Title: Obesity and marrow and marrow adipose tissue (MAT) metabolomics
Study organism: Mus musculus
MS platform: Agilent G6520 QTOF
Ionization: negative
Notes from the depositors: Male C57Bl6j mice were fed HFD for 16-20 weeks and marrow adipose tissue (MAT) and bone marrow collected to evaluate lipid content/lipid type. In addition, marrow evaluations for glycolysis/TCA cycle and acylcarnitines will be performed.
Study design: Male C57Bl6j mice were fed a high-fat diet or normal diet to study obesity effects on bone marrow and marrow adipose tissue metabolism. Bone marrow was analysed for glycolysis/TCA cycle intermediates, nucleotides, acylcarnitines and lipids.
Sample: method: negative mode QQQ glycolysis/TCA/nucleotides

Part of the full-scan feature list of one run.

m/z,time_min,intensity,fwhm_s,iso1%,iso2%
374.769,6.32,1.6e3,50,-,-
818.490,6.32,1.2e3,10,-,-
1134.366,6.32,1.1e3,9,-,-
256.853,6.34,3.1e3,59,-,-
258.851,6.34,2.9e3,51,-,-
306.798,6.34,1.5e3,24,-,-
550.776,6.34,1.5e3,59,-,-
634.714,6.34,1.1e3,14,-,-
113.030,6.34,1.0e3,9,-,-
372.772,6.34,1.0e3,40,-,-
1084.284,6.35,2.4e3,11,-,-
1112.280,6.35,1.9e3,17,-,-
590.605,6.35,1.5e3,7,-,-
214.026,6.35,1.5e3,23,-,-
518.790,6.35,1.2e3,14,-,-
260.848,6.35,1.1e3,38,-,-
1023.356,6.35,1.0e3,18,-,-
544.629,6.37,2.2e3,59,-,-
776.463,6.37,2.1e3,56,-,-
778.463,6.37,1.8e3,46,-,-
1054.324,6.37,1.7e3,27,-,-
937.405,6.37,1.4e3,17,-,-
604.595,6.37,1.4e3,39,-,-
1053.348,6.37,1.3e3,18,-,-
1006.288,6.37,1.0e3,8,-,-
134.915,6.39,1.7e3,34,-,-
875.519,6.39,1.4e3,18,-,-
703.597,6.39,1.3e3,10,-,-
178.009,6.39,1.2e3,20,-,-
252.834,6.40,2.8e3,78,-,-
432.727,6.40,1.8e3,64,-,-
368.753,6.40,1.3e3,70,-,-
668.557,6.40,1.2e3,29,-,-
834.424,6.40,1.1e3,30,-,-
608.601,6.42,2.2e3,53,-,-
996.353,6.42,2.0e3,19,-,-
967.341,6.42,1.8e3,5,-,-
668.691,6.42,1.7e3,71,-,-
282.965,6.42,1.0e3,31,-,-
881.385,6.44,3.9e3,8,-,-
